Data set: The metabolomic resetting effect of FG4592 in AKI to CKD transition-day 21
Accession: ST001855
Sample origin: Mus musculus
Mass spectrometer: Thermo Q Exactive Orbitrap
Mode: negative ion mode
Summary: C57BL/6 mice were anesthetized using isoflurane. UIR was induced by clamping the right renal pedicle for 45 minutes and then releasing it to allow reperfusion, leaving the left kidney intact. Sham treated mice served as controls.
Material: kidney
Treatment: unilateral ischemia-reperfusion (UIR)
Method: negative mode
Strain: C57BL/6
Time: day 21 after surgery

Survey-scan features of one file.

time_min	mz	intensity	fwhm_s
0.51	94.979	1.7e5	2
0.51	142.086	7.5e5	5
0.51	88.039	5.7e5	3
0.51	102.055	5.5e5	3
0.51	227.077	4.3e5	5
0.51	255.073	4.2e5	3
0.51	148.043	4.1e5	9
0.51	143.034	3.7e5	6
0.51	135.044	3.7e5	12
0.51	151.060	3.0e5	33
0.51	198.032	2.5e5	9
0.51	146.024	2.5e5	6
0.51	126.018	2.3e5	3
0.51	241.083	1.9e5	3
0.51	446.969	1.9e5	3
0.51	96.008	1.9e5	3
0.51	128.070	1.7e5	3
0.51	98.023	1.7e5	31
0.51	287.089	1.5e5	5
0.51	125.023	1.4e5	48
0.51	297.120	1.3e5	12
0.51	192.066	1.0e5	42
0.51	159.029	9.3e4	9
0.51	127.050	7.6e4	3
0.51	113.034	7.5e4	3
0.51	126.904	7.4e4	5
0.51	158.045	5.6e4	3
0.51	199.072	4.3e4	5
0.54	84.950	4.4e5	8
0.56	121.028	5.5e5	47
0.56	122.023	2.8e5	6
0.59	136.890	6.4e5	17
0.59	125.034	3.8e5	25
0.59	174.955	3.2e5	40
0.59	158.977	2.9e5	36
0.59	135.893	2.3e5	27
0.59	124.039	2.2e5	8
0.59	151.039	1.7e5	48
0.59	136.039	1.4e5	33
0.59	181.050	1.1e5	36
0.59	114.018	1.0e5	40
0.59	155.045	7.8e4	23
0.59	147.019	5.2e4	12
0.59	162.055	4.6e4	10
0.59	109.028	4.0e4	35
0.59	160.975	3.9e4	36
0.59	118.028	3.6e4	10
0.59	187.050	3.2e4	11
0.59	178.086	3.1e4	9
0.59	161.023	3.0e4	40
0.61	126.030	2.5e5	12
0.61	110.023	1.1e5	58
0.61	161.035	5.1e4	21
0.61	138.030	4.5e4	30
0.61	134.035	3.8e4	10
0.64	215.009	5.0e5	45
0.64	137.023	3.4e5	10
0.64	171.019	2.3e5	15
0.64	131.034	2.0e5	11
0.64	129.054	1.2e5	10
0.64	102.018	9.1e4	41
0.64	274.888	3.4e4	7
0.66	127.014	2.2e5	10
0.66	99.007	1.1e5	42
0.66	141.029	9.4e4	41
0.66	351.861	7.1e4	30
0.66	153.066	3.0e4	22
0.68	129.018	2.3e5	13
0.68	147.029	1.7e5	10
0.68	162.019	1.5e5	42
0.68	219.051	1.3e5	47
0.68	164.034	7.4e4	39
0.68	87.007	3.3e5	2
0.68	210.931	1.2e5	30
0.68	118.926	7.6e4	31
0.68	149.023	6.6e4	42
0.68	167.034	4.6e4	39
0.68	162.030	3.2e4	22
0.69	122.023	4.2e5	6
0.69	270.889	9.3e4	32
0.70	117.927	2.9e5	34
0.70	116.034	2.5e5	7
0.70	130.050	2.4e5	14
0.70	194.896	6.4e4	10
0.70	131.070	4.9e4	41
0.70	163.003	3.8e4	20
0.70	237.871	3.3e4	32
0.70	114.933	1.2e5	34
0.70	215.032	6.0e4	32
0.70	123.019	4.0e4	35
0.71	147.029	1.6e5	4
0.72	87.007	3.4e5	2
0.72	285.077	1.3e5	45
0.72	123.007	1.2e5	44
0.72	428.838	4.9e4	29
0.72	209.934	3.6e4	29
0.72	116.034	2.6e5	3
0.73	232.924	5.9e4	22
0.73	288.910	4.2e4	24
0.73	159.085	4.1e4	34
0.74	124.039	3.1e5	7
0.74	127.014	2.5e5	4
0.74	118.050	2.2e5	4
0.74	172.957	2.1e5	32
0.74	160.039	6.4e4	44
0.74	186.113	5.4e4	40
0.74	87.007	3.7e5	5
0.74	129.018	1.8e5	2
0.74	218.963	3.6e4	31
0.74	143.053	3.1e4	20
0.75	240.871	5.3e4	31
0.75	175.060	2.9e4	33
0.76	117.018	2.8e5	5
0.77	147.029	1.6e5	2
0.77	154.946	4.9e4	30
0.77	286.912	7.7e4	26
0.77	190.014	5.8e4	44
0.77	189.030	3.1e4	17
0.78	112.984	4.7e5	41
0.78	116.034	2.6e5	6
0.78	151.014	8.7e4	34
0.78	352.858	4.2e4	29
0.79	313.932	4.3e4	23
0.79	273.884	3.4e5	32
0.79	129.018	2.0e5	4
0.79	368.871	3.2e4	8
0.80	172.097	1.1e5	47
0.80	177.030	4.0e4	25
0.80	172.039	3.0e4	22
0.80	130.050	2.5e5	7
0.80	127.014	2.2e5	3
0.80	140.985	1.3e5	18
0.80	132.922	3.7e4	34
0.80	165.040	8.1e5	35
0.80	192.911	4.6e5	32
0.80	118.050	2.0e5	4
0.80	147.029	1.7e5	5
0.80	129.054	1.6e5	9
0.80	164.057	8.5e4	42
0.80	235.953	6.5e4	28
0.80	138.027	3.4e4	36
0.81	117.018	2.9e5	4
0.81	157.049	4.2e4	36
0.81	275.880	3.4e4	20
0.82	87.007	4.0e5	3
0.83	134.046	4.8e5	31
0.83	238.870	3.8e4	32
0.84	274.881	1.4e5	32
0.85	87.007	4.0e5	6
0.85	124.039	3.3e5	13
0.85	208.934	3.0e5	30
0.85	100.003	3.6e4	36
0.86	147.065	5.7e4	36
0.86	118.050	2.0e5	6
0.86	195.050	9.6e4	38
0.87	267.073	3.9e4	39
0.87	234.872	3.1e4	10
0.87	129.018	2.0e5	5
0.88	139.002	5.1e4	41
0.89	130.050	2.2e5	3
0.89	133.049	7.0e4	41
0.89	197.902	5.0e4	32
0.90	163.039	5.9e4	45
0.91	195.909	4.1e4	12
0.95	122.023	4.6e5	16
0.95	127.014	2.1e5	5
0.96	196.903	3.5e5	33
0.96	137.023	3.1e5	6
0.96	152.045	3.1e4	23
0.98	117.018	2.7e5	4
0.98	129.018	1.8e5	8
0.98	118.050	1.7e5	3
0.98	194.897	5.8e4	17
0.98	166.043	4.8e4	33
0.99	124.039	3.1e5	3
0.99	148.060	8.6e4	42
0.99	273.892	8.4e4	12
0.99	194.915	6.3e4	32
0.99	171.946	5.5e4	23
1.00	131.034	1.8e5	9
1.00	140.985	1.2e5	21
1.01	118.050	1.7e5	6
1.02	117.018	2.6e5	4
1.05	87.007	4.2e5	7
1.05	137.023	3.2e5	4
1.05	124.039	3.1e5	4
1.05	91.002	1.1e5	29
1.06	561.170	3.3e4	4
1.07	240.051	1.2e5	4
1.08	302.052	6.0e5	3
1.08	217.854	6.4e4	12
1.08	342.044	5.8e4	3
1.08	194.897	5.7e4	15
1.08	194.898	5.4e4	4
1.08	424.037	4.4e4	2
1.08	363.069	3.4e4	2
1.08	214.859	3.0e4	13
1.09	419.989	5.5e5	3
1.09	216.853	2.4e5	33
1.09	116.034	2.3e5	2
1.09	294.831	1.6e5	34
1.09	316.890	6.3e4	19
1.09	404.095	4.9e4	4
1.10	388.994	1.4e5	3
1.10	264.952	6.4e4	5
1.11	289.068	4.6e5	5
1.11	372.971	4.3e5	4
1.11	293.998	2.0e5	4
1.11	331.958	1.0e5	3
1.11	438.922	7.5e4	4
1.11	371.975	7.5e4	4
1.11	303.084	6.1e4	14
1.11	235.046	3.8e4	3
1.11	180.059	3.3e4	6
1.14	290.946	7.9e5	4
1.14	338.997	6.8e5	4
1.14	205.035	5.4e5	6
1.14	175.024	4.8e5	6
1.14	238.987	4.4e5	4
1.14	196.975	3.0e5	5
1.14	191.008	1.8e5	4
1.14	271.058	1.7e5	5
1.14	115.919	1.6e5	44
1.14	424.050	1.5e5	4
1.14	157.013	1.4e5	4
1.14	338.989	1.3e5	5
1.14	457.024	1.2e5	4
1.14	246.008	1.1e5	5
1.14	363.036	1.0e5	8
1.14	289.998	8.7e4	5
1.14	631.058	7.3e4	4
1.14	390.116	5.9e4	4
1.14	340.992	4.8e4	5
1.14	440.045	3.5e4	4
1.16	273.002	7.6e5	5
1.16	115.002	2.8e5	4
1.16	166.974	2.8e5	5
1.16	359.003	1.6e5	6
1.16	292.945	1.4e5	5
1.16	365.054	1.2e5	5
1.16	388.066	6.8e4	5
1.17	288.988	7.7e5	3
1.17	111.019	7.4e5	12
1.17	333.028	4.4e5	3
1.17	521.984	2.3e5	6
1.17	272.000	1.9e5	5
1.17	85.028	1.5e5	8
1.17	91.002	1.3e5	13
1.17	104.042	9.7e4	44
1.17	117.054	6.2e4	42
1.20	275.089	7.5e5	5
1.20	259.840	6.6e5	5
1.20	174.937	1.3e5	5
1.20	190.035	1.2e5	6
1.20	247.057	1.2e5	5
1.20	236.023	9.0e4	6
1.20	336.016	7.6e4	5
1.20	156.029	4.1e4	6
1.22	322.078	8.2e5	6
1.22	196.931	7.4e5	6
1.22	195.926	7.1e5	6
1.22	176.916	6.6e5	6
1.22	216.909	6.1e5	4
1.22	98.963	5.6e5	6
1.22	420.046	5.3e5	4
1.22	88.986	4.0e5	7
1.22	311.002	3.7e5	6
1.22	316.044	3.6e5	7
1.22	306.998	2.6e5	6
1.22	331.948	2.4e5	6
1.22	366.027	1.8e5	6
1.22	145.097	1.3e5	29
1.22	118.997	1.2e5	6
1.22	232.939	1.0e5	5
1.24	188.056	5.5e5	7
1.24	304.982	5.1e5	6
1.24	168.980	3.4e5	7
1.24	152.985	3.4e5	7
1.24	112.936	3.1e5	6
1.24	429.029	1.7e5	4
1.24	174.040	1.5e5	12
1.24	207.014	1.5e5	6
1.24	165.018	1.1e5	9
1.24	359.041	9.4e4	6
1.24	204.051	9.0e4	6
1.24	154.964	8.1e4	4
1.24	272.993	7.3e4	6
1.24	187.024	5.8e4	4
1.27	396.055	5.9e5	4
1.27	261.073	5.1e5	8
1.27	442.018	4.7e5	6
1.27	296.045	1.7e5	6
1.27	174.022	7.2e4	8
1.27	162.048	6.4e4	6
1.29	98.972	5.2e5	8
1.29	441.028	5.1e5	6
1.29	190.017	3.2e5	7
1.29	142.973	2.8e5	8
1.31	280.068	7.5e5	5
1.31	453.077	7.3e5	6
1.31	171.040	5.1e5	6
1.31	142.050	5.1e5	51
1.31	189.051	4.6e5	4
1.31	273.039	3.8e5	6
1.31	233.078	3.6e5	6
1.31	260.078	1.8e5	7
1.34	321.094	6.4e5	5
1.34	203.067	6.1e5	7
1.34	385.063	5.7e5	5
1.34	274.105	4.7e5	5
1.34	258.062	4.0e5	5
1.34	260.089	3.3e5	5
1.34	394.067	3.3e5	5
1.34	290.100	3.2e5	5
1.34	185.056	2.9e5	9
1.34	314.020	2.3e5	7
1.34	274.094	9.4e4	15
1.36	267.073	7.7e5	5
1.36	85.028	7.6e5	5
1.36	245.078	6.9e5	5
1.36	413.033	5.9e5	5
1.36	202.071	5.0e5	8
1.36	112.039	4.8e5	8
1.36	298.024	4.6e5	5
1.36	173.056	2.9e5	5
1.36	232.082	2.0e5	7
1.36	184.061	1.5e5	16
1.36	196.028	1.4e5	8
1.36	248.078	1.3e5	7
1.36	198.007	1.1e5	8
1.36	140.985	1.1e5	8
1.38	172.061	7.6e5	8
1.38	162.040	5.1e5	5
1.38	163.060	3.9e5	5
1.38	260.126	3.2e5	5
1.38	290.089	3.0e5	7
1.38	223.046	2.6e5	7
1.38	102.018	2.1e5	12
1.38	159.065	1.6e5	10
1.38	141.018	1.3e5	9
1.38	144.029	1.1e5	11
1.40	151.025	7.7e5	12
1.40	158.081	4.7e5	209
1.42	252.055	7.0e5	5
1.42	243.061	6.4e5	5
1.44	292.987	8.1e5	5
1.44	200.054	7.9e5	8
1.44	127.050	7.4e5	6
1.44	142.011	5.0e5	5
1.44	360.975	4.5e5	5
1.44	172.985	4.4e5	8
1.44	283.104	2.9e5	4
1.44	164.956	2.7e5	14
1.44	126.018	1.5e5	8
1.46	239.077	6.9e5	6
1.46	238.932	5.6e5	8
1.46	199.069	4.1e5	11
1.46	325.162	3.5e5	8
1.46	307.152	3.1e5	12
1.46	376.949	2.5e5	5
1.46	308.961	2.4e5	5
1.46	169.011	1.6e5	5
1.46	254.927	1.5e5	8
1.46	308.917	1.4e5	7
1.49	588.899	8.0e5	4
1.49	171.077	7.3e5	6
1.49	281.073	4.5e5	7
1.49	306.920	4.4e5	5
1.49	174.088	4.1e5	4
1.49	574.862	3.8e5	6
1.49	740.848	3.5e5	4
1.49	92.673	2.7e5	19
1.49	322.893	2.6e5	6
1.49	240.929	2.5e5	5
1.49	390.881	2.4e5	7
1.49	417.049	2.3e5	6
1.49	170.943	2.3e5	8
1.49	356.941	2.2e5	7
1.49	794.800	2.1e5	6
1.49	125.034	1.9e5	65
1.49	424.929	1.6e5	6
1.51	206.103	8.0e5	6
1.51	672.861	7.7e5	6
1.51	288.954	4.3e5	8
1.51	372.915	3.8e5	7
1.51	218.103	3.4e5	9
1.51	506.874	3.2e5	6
1.51	440.903	3.0e5	7
1.51	198.944	3.0e5	6
1.51	522.849	2.8e5	7
1.51	622.846	2.6e5	6
1.51	229.059	2.4e5	7
1.51	128.070	2.1e5	8
1.51	474.843	2.0e5	6
1.51	227.077	1.8e5	8
1.51	125.023	1.6e5	9
1.51	84.989	1.4e5	9
1.51	375.139	1.4e5	7
1.53	207.051	7.9e5	15
1.53	247.063	6.7e5	4
